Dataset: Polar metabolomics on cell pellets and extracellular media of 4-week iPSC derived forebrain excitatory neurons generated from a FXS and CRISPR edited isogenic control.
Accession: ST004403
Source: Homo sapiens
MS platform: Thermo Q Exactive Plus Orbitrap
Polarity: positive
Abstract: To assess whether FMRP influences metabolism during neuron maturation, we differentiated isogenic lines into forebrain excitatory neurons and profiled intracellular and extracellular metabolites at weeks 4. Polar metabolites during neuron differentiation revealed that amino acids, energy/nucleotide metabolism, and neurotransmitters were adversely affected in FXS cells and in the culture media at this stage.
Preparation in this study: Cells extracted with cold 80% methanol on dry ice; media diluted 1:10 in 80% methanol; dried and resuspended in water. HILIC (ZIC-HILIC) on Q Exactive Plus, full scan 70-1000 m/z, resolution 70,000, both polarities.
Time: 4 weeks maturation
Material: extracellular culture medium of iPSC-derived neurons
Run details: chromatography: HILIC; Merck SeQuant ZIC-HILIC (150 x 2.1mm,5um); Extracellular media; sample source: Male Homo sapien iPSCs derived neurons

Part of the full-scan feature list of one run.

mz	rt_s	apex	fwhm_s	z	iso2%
175.090	882	3.0e4	16	-	-
239.932	884	3.7e4	32	-	-
221.023	884	3.6e4	17	-	-
125.096	884	2.8e4	10	-	-
172.146	885	4.0e4	22	-	-
220.170	885	3.6e4	7	-	-
173.092	888	4.9e4	16	-	-
297.242	888	4.2e4	93	-	-
139.075	888	3.7e4	29	-	-
197.154	888	3.0e4	14	-	-
124.041	889	2.0e5	329	-	-
197.009	889	7.1e4	139	-	-
124.004	889	3.8e4	32	-	-
251.200	889	3.4e4	23	-	-
227.201	889	3.4e4	35	-	-
188.942	891	6.0e4	52	-	-
119.040	891	4.6e4	29	-	-
164.093	891	4.4e4	60	-	-
121.076	891	4.0e4	13	-	-
150.066	891	3.9e4	12	-	-
142.098	891	3.4e4	9	-	-
165.071	892	5.7e4	193	-	-
206.190	892	3.9e4	49	-	-
126.074	892	3.6e4	22	-	-
75.064	892	3.4e4	14	-	-
197.092	892	3.4e4	16	-	-
204.923	892	3.3e4	12	-	-
104.107	894	2.5e5	44	-	-
96.056	894	5.6e4	54	-	-
170.092	894	5.3e4	67	-	-
139.098	894	5.3e4	58	-	-
175.098	894	4.8e4	38	-	-
168.113	894	4.7e4	70	-	-
211.097	894	4.1e4	9	-	-
180.138	894	3.4e4	12	-	-
213.094	894	3.3e4	26	-	-
234.149	894	3.2e4	12	-	-
198.149	894	2.7e4	13	-	-
71.069	895	4.5e4	68	-	-
157.989	895	4.1e4	33	-	-
290.269	895	4.0e4	35	-	-
379.968	895	3.9e4	12	-	-
238.180	895	3.9e4	22	-	-
182.081	895	3.5e4	22	-	-
115.070	895	3.2e4	13	-	-
194.154	897	4.1e4	67	-	-
186.124	897	3.7e4	17	-	-
171.157	897	3.4e4	14	-	-
232.181	897	2.9e4	14	-	-
186.222	898	3.2e4	16	-	-
173.117	899	4.0e4	16	-	-
160.965	899	3.8e4	30	-	-
133.076	901	4.6e4	16	-	-
150.055	901	4.1e4	20	-	-
185.117	901	4.0e4	29	-	-
174.149	902	4.9e4	44	-	-
237.196	902	4.3e4	49	-	-
182.118	902	4.3e4	57	-	-
179.990	902	3.5e4	10	-	-
227.164	902	3.0e4	9	-	-
167.154	904	5.9e4	48	-	-
185.165	904	4.5e4	19	-	-
162.113	904	4.4e4	35	-	-
75.064	904	3.9e4	55	-	-
193.122	904	3.6e4	12	-	-
119.040	904	3.5e4	19	-	-
183.113	904	3.5e4	19	-	-
204.123	904	3.1e4	12	-	-
123.067	905	4.6e4	51	-	-
241.179	905	4.5e4	17	-	-
216.123	907	4.2e4	42	-	-
142.098	908	4.3e4	12	-	-
389.345	908	4.3e4	19	-	-
223.192	910	3.7e4	36	-	-
203.184	910	3.5e4	23	-	-
137.065	910	3.2e4	12	-	-
176.122	910	3.1e4	7	-	-
275.091	910	2.8e4	10	-	-
75.058	911	4.6e4	23	-	-
209.190	911	4.5e4	32	-	-
313.176	911	3.8e4	28	-	-
173.092	911	3.6e4	15	-	-
213.149	911	3.4e4	10	-	-
184.097	911	2.7e4	9	-	-
392.287	913	3.4e4	10	-	-
208.170	914	5.0e4	61	-	-
120.102	914	4.4e4	29	-	-
178.098	914	4.4e4	58	-	-
213.123	914	4.4e4	44	-	-
200.201	914	4.3e4	36	-	-
217.191	914	4.3e4	17	-	-
99.067	914	4.0e4	29	-	-
159.100	914	3.4e4	13	-	-
214.253	914	2.9e4	19	-	-
176.092	915	4.8e4	100	-	-
383.217	915	4.6e4	48	-	-
121.076	915	3.9e4	10	-	-
188.092	915	3.6e4	23	-	-
165.071	917	4.7e4	45	-	-
199.170	917	4.0e4	46	-	-
132.150	917	4.0e4	29	-	-
141.091	917	3.5e4	31	-	-
260.072	918	3.7e4	26	-	-
265.112	918	3.7e4	17	-	-
212.085	920	4.2e4	41	-	-
235.180	920	4.1e4	25	-	-
198.128	920	4.1e4	15	-	-
142.142	920	2.7e4	10	-	-
88.073	921	4.5e4	12	-	-
326.280	921	4.0e4	17	-	-
212.087	921	3.3e4	31	-	-
192.102	921	3.1e4	7	-	-
114.105	923	4.8e4	103	-	-
212.106	923	4.3e4	52	-	-
150.055	923	3.9e4	23	-	-
400.244	923	3.9e4	20	-	-
130.050	923	3.8e4	28	-	-
230.175	923	3.6e4	48	-	-
140.021	923	3.5e4	33	-	-
103.131	923	3.2e4	12	-	-
286.310	923	3.0e4	12	-	-
168.069	924	8.2e4	10	-	-
96.958	924	5.1e4	54	-	-
117.139	924	5.0e4	54	-	-
115.076	924	4.9e4	65	-	-
213.094	924	4.8e4	9	-	-
122.970	924	3.8e4	12	-	-
134.073	926	3.8e4	25	-	-
136.112	926	3.7e4	51	-	-
84.064	927	4.8e4	36	-	-
252.159	927	4.1e4	33	-	-
172.146	927	4.1e4	10	-	-
388.181	927	3.8e4	26	-	-
209.165	927	3.5e4	30	-	-
290.269	927	3.2e4	13	-	-
274.994	929	5.3e4	102	-	-
238.180	929	4.3e4	7	-	-
170.081	929	4.2e4	71	-	-
185.129	929	3.9e4	17	-	-
146.926	929	3.8e4	35	-	-
145.170	929	3.8e4	22	-	-
121.101	929	3.3e4	17	-	-
185.184	929	3.2e4	7	-	-
221.023	929	2.9e4	14	-	-
239.932	930	3.9e4	20	-	-
173.092	930	3.8e4	20	-	-
232.170	930	3.6e4	39	-	-
139.018	931	7.1e5	166	-	-
181.031	931	6.3e4	180	-	-
97.992	933	2.3e5	331	-	-
374.903	933	1.7e5	107	-	-
137.984	933	1.5e5	177	-	-
297.960	933	1.1e5	110	-	-
452.881	933	8.4e4	106	-	-
133.101	933	5.4e4	74	-	-
256.984	933	5.2e4	106	-	-
144.077	933	5.1e4	99	-	-
180.138	933	4.0e4	51	-	-
179.990	933	3.7e4	28	-	-
171.138	933	3.6e4	23	-	-
196.170	933	3.4e4	7	-	-
82.014	934	6.8e4	335	-	-
175.098	934	4.4e4	19	-	-
185.117	934	3.4e4	25	-	-
121.084	934	3.0e4	10	-	-
311.945	934	2.7e4	10	-	-
199.133	936	3.1e4	13	-	-
266.080	937	4.9e4	55	-	-
178.098	937	4.6e4	7	-	-
110.097	937	4.2e4	65	-	-
475.956	937	3.8e4	12	-	-
197.017	939	1.1e5	94	-	-
221.017	939	7.4e4	112	-	-
99.067	939	4.6e4	48	-	-
193.122	939	4.6e4	25	-	-
157.989	939	3.7e4	35	-	-
123.007	939	3.2e4	19	-	-
106.053	939	3.1e4	6	-	-
198.001	940	6.6e4	51	-	-
165.113	940	4.0e4	20	-	-
133.076	940	4.0e4	42	-	-
187.144	940	3.1e4	15	-	-
120.973	942	2.3e5	189	-	-
375.937	942	1.0e5	91	-	-
124.044	942	7.1e4	122	-	-
438.841	942	5.8e4	115	-	-
151.035	942	5.3e4	132	-	-
160.901	942	5.3e4	109	-	-
378.900	942	4.3e4	71	-	-
114.105	942	4.2e4	16	-	-
143.118	942	4.1e4	29	-	-
183.102	942	4.0e4	16	-	-
379.968	942	3.3e4	22	-	-
127.062	942	2.7e4	14	-	-
219.983	943	7.0e4	80	-	-
242.907	943	5.8e4	67	-	-
220.170	943	3.8e4	20	-	-
128.090	943	3.4e4	10	-	-
162.929	944	8.4e4	70	-	-
273.960	944	4.9e4	52	-	-
